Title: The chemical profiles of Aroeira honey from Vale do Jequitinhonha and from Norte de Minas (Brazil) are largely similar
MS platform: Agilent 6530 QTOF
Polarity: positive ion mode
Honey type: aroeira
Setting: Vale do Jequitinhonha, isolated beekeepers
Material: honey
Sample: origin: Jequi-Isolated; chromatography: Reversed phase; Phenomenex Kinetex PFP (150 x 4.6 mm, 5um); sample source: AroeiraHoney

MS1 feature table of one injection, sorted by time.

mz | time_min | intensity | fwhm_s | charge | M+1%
103.054 | 10.70 | 1.1e3 | 6 | - | -
386.119 | 10.70 | 1.0e3 | 3 | - | -
108.058 | 10.70 | 9.8e2 | 6 | - | -
255.082 | 10.70 | 9.6e2 | 6 | - | -
219.060 | 10.71 | 3.6e3 | 5 | - | -
314.130 | 10.71 | 3.2e3 | 4 | - | -
174.091 | 10.71 | 2.5e3 | 4 | - | -
329.173 | 10.71 | 2.1e3 | 7 | - | -
453.085 | 10.71 | 2.0e3 | 3 | - | -
297.240 | 10.71 | 1.9e3 | 88 | - | -
118.042 | 10.71 | 1.7e3 | 4 | - | -
333.005 | 10.71 | 1.7e3 | 4 | - | -
107.049 | 10.71 | 1.7e3 | 10 | - | -
109.013 | 10.71 | 1.4e3 | 4 | - | -
365.110 | 10.71 | 1.3e3 | 15 | - | -
292.987 | 10.71 | 1.2e3 | 6 | - | -
627.174 | 10.71 | 1.0e3 | 3 | - | -
281.035 | 10.72 | 4.1e3 | 5 | - | -
151.075 | 10.72 | 3.7e3 | 5 | - | -
329.170 | 10.72 | 1.9e3 | 13 | - | -
134.070 | 10.72 | 1.9e3 | 6 | - | -
190.052 | 10.72 | 1.6e3 | 3 | - | -
163.038 | 10.72 | 1.2e3 | 9 | - | -
296.152 | 10.72 | 1.2e3 | 5 | - | -
324.137 | 10.73 | 1.8e3 | 6 | - | -
665.207 | 10.73 | 1.2e3 | 6 | - | -
351.133 | 10.73 | 1.1e3 | 4 | - | -
268.064 | 10.73 | 1.0e3 | 4 | - | -
449.790 | 10.74 | 1.3e3 | 22 | - | -
346.126 | 10.74 | 1.1e3 | 5 | - | -
120.056 | 10.74 | 1.1e3 | 4 | - | -
361.142 | 10.74 | 1.1e3 | 7 | - | -
280.095 | 10.74 | 1.0e3 | 4 | - | -
279.120 | 10.74 | 1.0e3 | 6 | - | -
189.066 | 10.75 | 3.0e3 | 4 | - | -
256.109 | 10.75 | 1.9e3 | 4 | - | -
135.081 | 10.75 | 1.8e3 | 11 | - | -
211.026 | 10.75 | 1.4e3 | 5 | - | -
501.188 | 10.75 | 1.2e3 | 2 | - | -
152.981 | 10.75 | 1.1e3 | 7 | - | -
307.150 | 10.75 | 9.7e2 | 3 | - | -
283.108 | 10.75 | 3.9e3 | 5 | - | -
401.164 | 10.75 | 1.2e3 | 3 | - | -
260.022 | 10.75 | 1.1e3 | 3 | - | -
373.180 | 10.75 | 1.1e3 | 10 | - | -
122.128 | 10.75 | 1.0e3 | 5 | - | -
295.147 | 10.75 | 9.5e2 | 6 | - | -
371.167 | 10.76 | 1.9e3 | 16 | - | -
348.170 | 10.76 | 1.6e3 | 4 | - | -
176.070 | 10.76 | 1.4e3 | 5 | - | -
148.074 | 10.76 | 1.3e3 | 6 | - | -
446.798 | 10.76 | 1.1e3 | 12 | - | -
158.060 | 10.77 | 3.1e3 | 5 | - | -
371.127 | 10.77 | 2.1e3 | 3 | 1 | 27
280.098 | 10.77 | 1.9e3 | 4 | - | -
141.959 | 10.77 | 1.3e3 | 6 | - | -
105.035 | 10.77 | 1.2e3 | 8 | - | -
167.034 | 10.77 | 1.0e3 | 7 | - | -
118.065 | 10.78 | 2.7e3 | 4 | - | -
333.153 | 10.78 | 2.6e3 | 4 | - | -
223.093 | 10.78 | 1.6e3 | 9 | - | -
245.079 | 10.78 | 1.4e3 | 11 | - | -
348.123 | 10.78 | 1.3e3 | 13 | - | -
309.126 | 10.78 | 1.1e3 | 18 | - | -
335.100 | 10.79 | 2.5e3 | 19 | - | -
248.107 | 10.79 | 1.3e3 | 4 | - | -
335.139 | 10.79 | 1.1e3 | 5 | - | -
145.076 | 10.80 | 2.9e3 | 14 | - | -
265.105 | 10.80 | 1.7e3 | 15 | - | -
315.156 | 10.80 | 1.6e3 | 12 | - | -
162.111 | 10.81 | 1.1e3 | 14 | - | -
366.141 | 10.81 | 9.8e2 | 6 | - | -
163.111 | 10.81 | 1.3e3 | 4 | - | -
196.097 | 10.81 | 1.2e3 | 5 | - | -
260.090 | 10.81 | 1.1e3 | 4 | - | -
192.102 | 10.81 | 1.0e3 | 5 | - | -
179.069 | 10.82 | 2.3e3 | 5 | - | -
109.069 | 10.82 | 1.5e3 | 3 | - | -
150.125 | 10.82 | 1.5e3 | 9 | - | -
371.163 | 10.82 | 1.1e3 | 4 | - | -
363.109 | 10.82 | 9.9e2 | 5 | - | -
181.124 | 10.82 | 9.6e2 | 5 | - | -
105.070 | 10.83 | 2.8e3 | 16 | - | -
205.123 | 10.83 | 2.4e3 | 4 | - | -
271.116 | 10.83 | 1.8e3 | 4 | - | -
353.154 | 10.83 | 1.6e3 | 19 | - | -
135.117 | 10.83 | 1.5e3 | 9 | - | -
139.076 | 10.83 | 1.5e3 | 6 | - | -
177.128 | 10.83 | 1.1e3 | 4 | - | -
297.131 | 10.83 | 1.0e3 | 5 | - | -
188.072 | 10.83 | 9.6e2 | 3 | - | -
245.117 | 10.84 | 3.5e3 | 4 | - | -
111.082 | 10.84 | 1.9e3 | 7 | - | -
137.096 | 10.84 | 1.5e3 | 15 | - | -
127.074 | 10.84 | 1.2e3 | 26 | - | -
114.091 | 10.84 | 1.2e3 | 10 | - | -
269.136 | 10.84 | 1.0e3 | 6 | - | -
369.062 | 10.84 | 9.9e2 | 13 | - | -
339.134 | 10.84 | 9.7e2 | 4 | - | -
245.114 | 10.85 | 2.9e3 | 5 | - | -
352.211 | 10.85 | 2.1e3 | 6 | - | -
261.125 | 10.85 | 1.7e3 | 5 | - | -
267.111 | 10.85 | 1.6e3 | 8 | - | -
307.084 | 10.85 | 1.5e3 | 5 | - | -
361.147 | 10.85 | 1.3e3 | 19 | - | -
308.089 | 10.85 | 1.3e3 | 12 | - | -
427.099 | 10.85 | 1.2e3 | 5 | - | -
217.105 | 10.85 | 1.1e3 | 10 | - | -
209.114 | 10.86 | 1.9e3 | 6 | - | -
121.100 | 10.86 | 1.1e3 | 21 | - | -
137.962 | 10.86 | 9.9e2 | 7 | - | -
363.169 | 10.86 | 1.3e3 | 7 | - | -
279.161 | 10.86 | 1.1e3 | 3 | - | -
278.080 | 10.87 | 1.8e3 | 4 | - | -
365.117 | 10.88 | 2.9e3 | 4 | - | -
275.140 | 10.88 | 1.1e3 | 4 | - | -
237.110 | 10.88 | 1.1e3 | 3 | - | -
279.118 | 10.88 | 9.5e2 | 7 | - | -
333.154 | 10.89 | 2.6e3 | 4 | - | -
109.075 | 10.89 | 1.4e3 | 9 | - | -
257.070 | 10.89 | 1.3e3 | 3 | - | -
111.091 | 10.89 | 1.2e3 | 9 | - | -
244.123 | 10.89 | 1.2e3 | 7 | - | -
325.211 | 10.89 | 1.0e3 | 3 | - | -
439.187 | 10.90 | 3.1e3 | 4 | 1 | 23
175.007 | 10.90 | 3.0e3 | 4 | - | -
244.941 | 10.90 | 1.8e3 | 94 | - | -
195.101 | 10.90 | 1.5e3 | 4 | - | -
167.107 | 10.90 | 1.3e3 | 13 | - | -
317.117 | 10.90 | 1.1e3 | 14 | - | -
253.106 | 10.91 | 1.6e3 | 8 | - | -
331.106 | 10.91 | 1.3e3 | 5 | - | -
144.101 | 10.91 | 1.1e3 | 29 | - | -
373.221 | 10.91 | 9.6e2 | 4 | - | -
200.059 | 10.91 | 1.4e3 | 2 | - | -
372.216 | 10.91 | 1.3e3 | 7 | - | -
382.148 | 10.91 | 1.1e3 | 25 | - | -
348.128 | 10.91 | 1.0e3 | 6 | - | -
315.157 | 10.92 | 2.0e3 | 21 | - | -
504.302 | 10.92 | 1.5e3 | 6 | - | -
159.085 | 10.92 | 1.3e3 | 3 | - | -
126.968 | 10.92 | 1.2e3 | 10 | - | -
363.111 | 10.92 | 1.2e3 | 8 | - | -
373.178 | 10.92 | 9.5e2 | 3 | - | -
502.192 | 10.93 | 1.1e3 | 6 | - | -
484.174 | 10.93 | 1.0e3 | 6 | - | -
137.965 | 10.93 | 9.9e2 | 3 | - | -
134.894 | 10.93 | 9.6e2 | 5 | - | -
150.128 | 10.94 | 1.5e3 | 8 | - | -
399.146 | 10.94 | 1.4e3 | 14 | - | -
441.798 | 10.94 | 1.1e3 | 15 | - | -
282.113 | 10.95 | 3.1e3 | 4 | - | -
347.204 | 10.95 | 2.8e3 | 17 | - | -
109.028 | 10.95 | 1.3e3 | 22 | - | -
425.173 | 10.95 | 1.1e3 | 6 | - | -
339.139 | 10.95 | 9.5e2 | 11 | - | -
293.129 | 10.96 | 3.0e3 | 5 | - | -
318.163 | 10.96 | 2.2e3 | 6 | - | -
221.117 | 10.96 | 1.0e3 | 12 | - | -
299.111 | 10.96 | 1.0e3 | 4 | - | -
245.117 | 10.97 | 2.2e3 | 3 | - | -
149.058 | 10.97 | 2.2e3 | 17 | - | -
344.136 | 10.97 | 2.0e3 | 6 | - | -
203.107 | 10.97 | 1.9e3 | 4 | - | -
308.094 | 10.97 | 1.5e3 | 3 | - | -
279.159 | 10.97 | 1.4e3 | 7 | - | -
360.176 | 10.97 | 1.4e3 | 6 | - | -
197.118 | 10.97 | 1.3e3 | 3 | - | -
111.080 | 10.97 | 9.5e2 | 4 | - | -
325.103 | 10.97 | 3.7e3 | 4 | 1 | 24
376.085 | 10.97 | 2.0e3 | 4 | - | -
128.953 | 10.97 | 1.7e3 | 7 | - | -
427.101 | 10.97 | 1.6e3 | 6 | - | -
360.114 | 10.97 | 1.5e3 | 4 | - | -
205.085 | 10.97 | 1.3e3 | 5 | - | -
369.149 | 10.97 | 1.3e3 | 3 | - | -
217.114 | 10.97 | 1.2e3 | 4 | - | -
256.109 | 10.97 | 1.1e3 | 3 | - | -
199.115 | 10.97 | 1.0e3 | 2 | - | -
147.080 | 10.97 | 9.9e2 | 15 | - | -
284.125 | 10.97 | 9.7e2 | 5 | - | -
233.117 | 10.98 | 1.6e3 | 4 | - | -
283.114 | 10.98 | 1.6e3 | 9 | - | -
371.168 | 10.98 | 1.5e3 | 12 | - | -
219.100 | 10.98 | 1.2e3 | 5 | - | -
365.106 | 10.99 | 1.9e3 | 5 | - | -
110.070 | 10.99 | 1.4e3 | 23 | - | -
175.115 | 10.99 | 1.2e3 | 6 | - | -
241.069 | 10.99 | 1.1e3 | 7 | - | -
215.127 | 10.99 | 1.1e3 | 3 | - | -
227.108 | 10.99 | 1.0e3 | 4 | - | -
325.160 | 10.99 | 9.6e2 | 5 | - | -
187.086 | 11.00 | 3.9e3 | 5 | - | -
445.796 | 11.00 | 2.5e3 | 112 | - | -
475.326 | 11.00 | 1.7e3 | 5 | - | -
335.139 | 11.00 | 1.5e3 | 9 | - | -
121.102 | 11.00 | 1.2e3 | 8 | - | -
337.113 | 11.00 | 9.9e2 | 5 | - | -
207.032 | 11.00 | 9.5e2 | 9 | - | -
321.130 | 11.01 | 2.7e3 | 5 | - | -
